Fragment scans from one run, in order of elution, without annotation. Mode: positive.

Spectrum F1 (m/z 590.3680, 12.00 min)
79.0538	42
117.0912	47
209.1176	40
215.1664	38
255.1552	38
281.3159	98
313.3172	43
327.1294	62
341.0446	47
383.1690	45
388.2645	100
428.1003	42
447.7491	51
473.3007	62
491.4342	51
508.8001	40
517.3340	38
532.4817	58
534.7818	74
545.3806	70
545.8679	66
550.2996	64
555.3459	60
572.4459	47

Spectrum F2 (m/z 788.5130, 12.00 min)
109.0624	4
173.1551	8
177.1148	5
179.0680	5
231.2015	10
232.2144	9
247.1985	7
255.1829	4
260.7991	6
280.1697	4
286.2748	4
289.2344	4
306.0034	4
321.8123	8
379.2575	4
392.3284	4
423.7713	4
446.4215	7
485.0008	6
493.9299	4
498.2759	4
501.2870	4
503.3229	4
505.3563	6
562.3824	15
612.0547	6
622.2330	4
642.4228	4
701.4092	4
720.5084	4
750.4568	4
778.2217	4
788.5150	100

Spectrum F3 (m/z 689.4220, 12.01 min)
129.0889	42
172.1075	30
173.1159	62
215.1402	30
217.1876	100
235.1573	27
325.1225	42
333.1703	30
372.2234	32
398.2820	30
403.2313	45
413.2258	62
471.2614	30
491.2797	44
505.3283	36
514.2203	27
527.4707	36
529.3459	30
531.1769	42
545.8276	41
548.3511	35
549.4651	97
549.4828	50
549.5064	30
604.9428	32
639.0021	33
655.7977	83
678.1518	32

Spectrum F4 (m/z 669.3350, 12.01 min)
99.0833	61
135.1113	37
189.1218	27
189.1433	56
191.0696	31
200.1464	30
257.1007	25
303.1203	25
327.1349	30
347.8763	25
364.1777	30
365.1807	26
365.2155	74
368.1906	27
389.2383	27
392.3062	56
393.3157	33
402.1420	25
474.1939	36
502.2708	27
505.1975	37
539.3434	61
565.3104	38
586.9346	25
606.6838	45
624.4398	25
628.9767	34
651.3190	25
651.5769	68
652.2714	29
669.3307	100

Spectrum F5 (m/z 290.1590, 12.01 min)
105.0709	13
107.0879	15
125.0744	20
148.9729	12
170.0963	12
189.1101	11
221.0955	14
229.1094	25
232.1018	12
233.1134	15
234.1387	32
246.1226	15
247.1480	16
249.1218	11
249.1852	12
260.1476	11
261.1329	18
261.1533	100
274.1631	16
275.1550	11
275.2159	17

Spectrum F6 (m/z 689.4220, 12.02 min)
89.0655	23
115.0739	13
135.1006	11
157.0955	13
177.1235	24
193.1299	12
233.1771	14
239.2374	13
255.1590	12
283.9243	20
371.1736	15
471.3212	13
487.2889	17
549.4929	100
550.4669	13
550.4969	14
561.5109	16
571.9564	13
577.6055	13
591.4655	12
610.3735	22
622.2844	17
645.5009	36
649.1943	14
653.6215	11
656.4141	16
662.4243	15
665.2262	15
666.9156	12
667.4144	12
673.4156	12

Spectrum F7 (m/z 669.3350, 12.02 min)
103.0402	26
115.0700	29
146.1310	34
158.9647	31
159.1131	36
189.1142	29
197.0916	29
213.1458	26
219.1618	26
222.1525	100
247.2612	44
281.0576	26
284.8399	30
290.1511	26
301.0707	30
315.9849	26
332.6633	34
363.2985	33
393.2759	30
451.3416	34
458.8383	36
475.7835	29
498.4196	46
503.1800	77
539.0598	31
561.1490	29
572.4815	26
578.7257	50
589.0347	26
610.2166	26
623.3659	73
627.3918	36
628.9744	29
635.4385	37
651.4292	34
667.2692	34

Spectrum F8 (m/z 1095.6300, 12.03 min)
354.1508	4
530.8790	3
541.8023	3
702.3925	3
746.1701	3
778.2803	4
817.6572	3
873.7989	4
891.8416	4
907.3994	3
927.5449	12
965.4937	3
981.5931	3
1012.5277	3
1035.3984	3
1055.0128	4
1060.4285	4
1073.6272	3
1074.0632	8
1095.6260	100

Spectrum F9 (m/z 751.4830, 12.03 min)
101.0581	3
164.0511	6
166.0961	3
173.0877	3
257.0646	4
278.8423	4
301.0637	3
341.1759	3
367.1985	4
370.1671	3
495.3116	4
497.1171	3
503.1585	3
536.7975	3
538.2340	3
548.1822	4
596.7388	12
609.2051	3
625.3629	3
646.6273	3
682.1340	3
690.4637	4
695.9356	4
707.1348	5
710.9789	3
723.9865	4
751.4911	100

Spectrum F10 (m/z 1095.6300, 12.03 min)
625.8730	41
683.4423	37
734.2595	47
743.5935	37
872.8705	57
948.7822	100
986.3581	51
987.3958	49
1004.2179	43
1086.0607	39

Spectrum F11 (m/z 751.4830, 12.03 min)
89.0637	47
105.0352	51
107.9651	49
173.1177	58
237.1467	51
243.8138	70
267.2261	42
272.1001	58
287.1824	56
303.2366	44
304.0861	86
340.1149	86
369.2513	47
372.7303	63
401.7661	44
425.0596	44
435.2424	60
448.2762	56
465.3845	56
502.8563	60
504.1931	47
539.2730	51
540.4006	47
563.4741	47
595.0739	56
602.6554	49
682.4188	100
703.0314	63
705.5071	51
718.4443	60
746.6533	47

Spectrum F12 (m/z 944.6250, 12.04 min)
129.0847	3
178.9982	3
213.0730	3
219.1174	3
227.2000	17
228.2076	3
229.1048	3
243.0952	5
257.1324	5
273.1653	3
331.1879	4
401.2207	5
403.2930	3
463.2544	3
491.3851	4
494.0393	5
527.3595	3
580.2803	3
583.3091	3
642.4535	3
655.7153	9
690.3910	4
699.2638	3
721.0466	3
723.4487	5
743.4688	3
753.4303	3
756.9421	3
781.9665	3
795.1904	5
799.4853	3
809.4446	5
888.5375	3
909.5845	3
927.5624	3
944.6243	100

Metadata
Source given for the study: cover crops
Preparation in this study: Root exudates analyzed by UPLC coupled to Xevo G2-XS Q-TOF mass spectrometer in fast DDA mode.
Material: root exudate
Dataset: CoverCrop RootExudates LCMS/MS DDA
MassIVE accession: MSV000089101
